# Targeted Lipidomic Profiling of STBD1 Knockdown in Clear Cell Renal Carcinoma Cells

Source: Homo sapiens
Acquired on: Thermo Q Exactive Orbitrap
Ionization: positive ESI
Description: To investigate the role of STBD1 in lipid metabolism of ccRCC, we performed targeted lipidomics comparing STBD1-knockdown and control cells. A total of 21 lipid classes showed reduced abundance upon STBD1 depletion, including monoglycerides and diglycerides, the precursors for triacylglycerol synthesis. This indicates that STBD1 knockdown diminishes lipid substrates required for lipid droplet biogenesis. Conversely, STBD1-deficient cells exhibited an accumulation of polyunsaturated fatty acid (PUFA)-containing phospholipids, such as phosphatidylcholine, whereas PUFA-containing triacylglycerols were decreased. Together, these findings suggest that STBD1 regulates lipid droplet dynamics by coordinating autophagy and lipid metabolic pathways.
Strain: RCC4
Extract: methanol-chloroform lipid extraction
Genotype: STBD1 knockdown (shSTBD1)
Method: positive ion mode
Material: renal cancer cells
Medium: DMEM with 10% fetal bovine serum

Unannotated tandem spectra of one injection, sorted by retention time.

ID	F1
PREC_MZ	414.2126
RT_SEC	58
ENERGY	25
# m/e;height
119.0859;100
414.2158;51
END

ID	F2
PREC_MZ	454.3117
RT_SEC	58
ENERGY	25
# m/e;height
119.0858;100
END

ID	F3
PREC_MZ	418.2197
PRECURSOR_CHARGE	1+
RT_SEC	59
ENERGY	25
# m/e;height
119.0859;100
120.0893;88
121.0926;26
122.0959;4
END

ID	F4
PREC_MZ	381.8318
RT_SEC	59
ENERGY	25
# m/e;height
119.0862;100
157.8185;51
191.0395;53
228.9714;53
314.0376;46
END

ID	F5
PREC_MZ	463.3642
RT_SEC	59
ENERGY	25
# m/e;height
88.1128;100
END

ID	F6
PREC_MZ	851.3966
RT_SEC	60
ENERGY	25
# m/e;height
437.1940;100
END

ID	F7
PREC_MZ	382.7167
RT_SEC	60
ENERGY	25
# m/e;height
76.2956;20
97.4831;43
107.8414;19
115.3499;22
119.0857;100
129.7397;20
179.3648;19
END

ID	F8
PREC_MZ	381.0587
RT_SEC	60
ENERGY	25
# m/e;height
119.0860;100
277.8158;34
333.1710;41
352.3472;36
END

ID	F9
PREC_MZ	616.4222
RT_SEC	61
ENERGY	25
# m/e;height
202.2168;100
END

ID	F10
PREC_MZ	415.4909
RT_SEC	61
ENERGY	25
# m/e;height
119.0859;100
END

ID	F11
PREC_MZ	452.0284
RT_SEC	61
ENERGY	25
# m/e;height
119.0860;100
120.0889;34
300.1124;40
346.3221;40
390.8184;35
END

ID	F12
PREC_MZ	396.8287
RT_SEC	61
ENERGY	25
# m/e;height
119.0859;100
END

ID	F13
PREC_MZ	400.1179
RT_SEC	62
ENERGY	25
# m/e;height
119.0859;100
120.0894;61
121.0928;21
END

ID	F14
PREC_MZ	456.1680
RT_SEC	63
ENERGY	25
# m/e;height
119.0864;1
120.0753;1
154.9236;1
333.3242;1
388.9587;1
456.1711;100
END

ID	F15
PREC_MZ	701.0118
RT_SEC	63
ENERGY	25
# m/e;height
83.0094;81
246.0169;94
362.0444;80
365.7534;94
469.3695;92
579.5483;100
600.6160;79
END

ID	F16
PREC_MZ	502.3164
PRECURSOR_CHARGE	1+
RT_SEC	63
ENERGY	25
# m/e;height
88.1128;100
119.0860;4
END

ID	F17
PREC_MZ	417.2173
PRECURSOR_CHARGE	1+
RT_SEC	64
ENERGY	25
# m/e;height
119.0859;100
120.0892;63
121.0926;17
END

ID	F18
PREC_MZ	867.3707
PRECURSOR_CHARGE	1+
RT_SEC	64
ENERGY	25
# m/e;height
453.1678;100
END

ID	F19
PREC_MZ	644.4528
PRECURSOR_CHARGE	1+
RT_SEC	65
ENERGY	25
# m/e;height
230.2481;100
END

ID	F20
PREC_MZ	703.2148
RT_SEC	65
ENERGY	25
# m/e;height
119.0858;100
160.8818;53
225.0668;64
303.1645;60
END

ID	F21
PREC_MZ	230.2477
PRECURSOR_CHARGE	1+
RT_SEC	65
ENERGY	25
# m/e;height
85.1018;1
212.2373;3
230.2481;100
END

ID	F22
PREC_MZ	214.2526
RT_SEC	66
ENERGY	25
# m/e;height
214.2195;1
214.2531;100
END

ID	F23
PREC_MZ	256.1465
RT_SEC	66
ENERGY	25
# m/e;height
88.0764;97
102.0919;100
END

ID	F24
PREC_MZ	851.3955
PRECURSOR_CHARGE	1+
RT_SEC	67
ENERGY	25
# m/e;height
437.1941;100
END

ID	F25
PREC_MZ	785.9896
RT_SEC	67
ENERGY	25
# m/e;height
87.1185;75
97.4809;100
174.8766;69
639.8555;72
END

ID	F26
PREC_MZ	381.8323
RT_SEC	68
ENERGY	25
# m/e;height
152.6407;95
229.2112;100
END

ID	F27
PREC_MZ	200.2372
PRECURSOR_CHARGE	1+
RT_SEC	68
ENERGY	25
# m/e;height
85.1019;2
200.2375;100
END

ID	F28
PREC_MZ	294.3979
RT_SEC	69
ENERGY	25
# m/e;height
96.9226;12
97.0294;12
133.0649;100
END

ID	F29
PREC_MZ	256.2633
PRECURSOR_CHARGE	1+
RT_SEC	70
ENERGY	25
# m/e;height
88.0764;1
256.2638;100
END

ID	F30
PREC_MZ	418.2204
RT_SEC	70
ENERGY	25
# m/e;height
77.9126;5
119.0860;98
120.0894;100
121.0929;21
231.0114;6
END

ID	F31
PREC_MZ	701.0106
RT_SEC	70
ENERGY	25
# m/e;height
97.4802;100
117.3703;75
167.2586;80
261.3698;78
418.8896;74
461.2198;72
688.4609;75
END

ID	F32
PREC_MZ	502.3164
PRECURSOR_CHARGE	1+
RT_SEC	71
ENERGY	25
# m/e;height
88.1128;100
119.0860;17
135.0807;4
END

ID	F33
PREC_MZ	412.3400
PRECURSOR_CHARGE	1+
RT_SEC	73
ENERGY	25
# m/e;height
103.0797;1
103.0874;1
412.3401;100
END

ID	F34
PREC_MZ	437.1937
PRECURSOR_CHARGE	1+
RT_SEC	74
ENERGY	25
# m/e;height
303.1213;1
437.1939;100
END

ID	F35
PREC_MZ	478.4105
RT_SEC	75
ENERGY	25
# m/e;height
79.8927;4
144.8889;4
240.0256;4
328.3205;8
372.3485;17
478.4104;100
END

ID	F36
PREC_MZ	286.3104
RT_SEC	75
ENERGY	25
# m/e;height
202.1254;3
216.0497;3
224.1486;3
230.2489;8
251.2012;6
261.0532;3
286.3082;100
END

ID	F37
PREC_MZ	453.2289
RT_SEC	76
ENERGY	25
# m/e;height
97.4822;15
102.1283;100
END

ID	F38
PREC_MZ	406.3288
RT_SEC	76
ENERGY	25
# m/e;height
75.8462;12
76.6190;11
86.5565;12
99.0452;19
360.3246;100
406.3329;81
END

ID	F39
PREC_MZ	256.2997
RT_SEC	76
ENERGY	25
# m/e;height
88.0762;2
212.2372;4
256.2997;100
END

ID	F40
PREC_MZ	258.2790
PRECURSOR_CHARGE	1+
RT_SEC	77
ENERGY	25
# m/e;height
240.2688;3
258.2794;100
END

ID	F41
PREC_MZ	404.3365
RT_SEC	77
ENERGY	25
# m/e;height
88.0764;16
186.1851;100
244.1901;16
246.2070;44
262.2009;33
300.7221;10
302.9248;10
317.9958;10
END

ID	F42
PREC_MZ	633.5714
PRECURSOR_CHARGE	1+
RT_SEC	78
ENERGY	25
# m/e;height
82.1043;2
248.8754;2
487.3843;2
633.5722;100
END

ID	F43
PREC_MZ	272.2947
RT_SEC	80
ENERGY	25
# m/e;height
207.1904;1
214.0061;3
237.1478;1
254.2482;22
272.2948;100
END

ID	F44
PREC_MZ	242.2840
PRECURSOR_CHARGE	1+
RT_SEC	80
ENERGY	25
# m/e;height
88.0764;1
242.2844;100
END

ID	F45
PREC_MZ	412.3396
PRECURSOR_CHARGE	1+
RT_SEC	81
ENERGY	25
# m/e;height
199.1716;1
208.2556;1
226.7676;1
412.3402;100
END

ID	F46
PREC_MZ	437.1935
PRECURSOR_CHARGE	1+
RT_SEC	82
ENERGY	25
# m/e;height
303.1222;1
437.1940;100
END

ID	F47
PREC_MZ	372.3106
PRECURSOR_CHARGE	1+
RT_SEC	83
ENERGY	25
# m/e;height
85.0291;100
310.3111;17
313.2389;11
372.3097;85
END

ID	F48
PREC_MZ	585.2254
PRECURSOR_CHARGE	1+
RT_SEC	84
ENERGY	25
# m/e;height
548.2433;10
550.5680;7
579.5249;22
579.6134;18
585.2243;100
END

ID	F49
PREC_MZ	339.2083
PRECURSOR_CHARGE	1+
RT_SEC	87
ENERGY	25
# m/e;height
95.0860;3
227.0833;28
283.1461;100
339.2098;7
END

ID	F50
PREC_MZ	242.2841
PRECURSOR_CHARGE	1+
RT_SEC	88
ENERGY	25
# m/e;height
242.1196;5
242.2163;1
242.2456;3
242.2844;100
END

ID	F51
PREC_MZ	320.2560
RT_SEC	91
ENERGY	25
# m/e;height
110.0247;2
127.9846;2
200.0401;4
320.2565;100
END

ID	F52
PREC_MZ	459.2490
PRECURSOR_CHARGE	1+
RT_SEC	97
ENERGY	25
# m/e;height
97.4797;70
97.4856;52
113.3399;30
119.0861;100
135.6939;28
174.2793;32
178.3517;29
287.4395;26
431.4328;32
END

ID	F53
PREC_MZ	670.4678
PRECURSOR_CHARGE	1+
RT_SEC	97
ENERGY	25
# m/e;height
99.0438;4
119.0859;14
256.2640;41
402.3213;17
536.3943;100
579.4152;5
579.4957;8
579.5736;6
644.1597;4
670.4695;58
END

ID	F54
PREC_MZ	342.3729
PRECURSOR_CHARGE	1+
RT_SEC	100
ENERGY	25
# m/e;height
230.2473;1
326.2822;1
342.3733;100
END

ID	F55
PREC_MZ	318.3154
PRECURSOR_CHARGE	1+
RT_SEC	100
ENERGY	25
# m/e;height
91.0550;23
100.0550;4
208.9462;4
226.2529;6
256.2631;12
265.7675;3
270.2791;6
318.3135;100
END

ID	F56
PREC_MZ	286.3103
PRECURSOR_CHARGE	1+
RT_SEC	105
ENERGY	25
# m/e;height
268.3000;2
286.3106;100
END

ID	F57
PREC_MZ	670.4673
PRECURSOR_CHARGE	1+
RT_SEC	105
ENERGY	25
# m/e;height
78.9725;4
119.0859;7
121.0676;3
233.8474;3
256.2637;38
318.3432;4
402.3215;15
536.3952;100
670.4697;51
END

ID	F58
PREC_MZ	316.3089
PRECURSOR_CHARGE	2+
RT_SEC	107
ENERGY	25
# m/e;height
97.4829;7
140.1436;47
266.8929;6
316.3098;34
492.4749;100
493.4781;21
END

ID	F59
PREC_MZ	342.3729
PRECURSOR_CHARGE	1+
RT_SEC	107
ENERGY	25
# m/e;height
85.5896;1
85.5955;1
283.2627;1
342.3733;100
END

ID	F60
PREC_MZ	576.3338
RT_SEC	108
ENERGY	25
# m/e;height
119.0859;100
120.0888;4
133.0652;17
135.0804;3
263.1281;12
531.2728;6
END
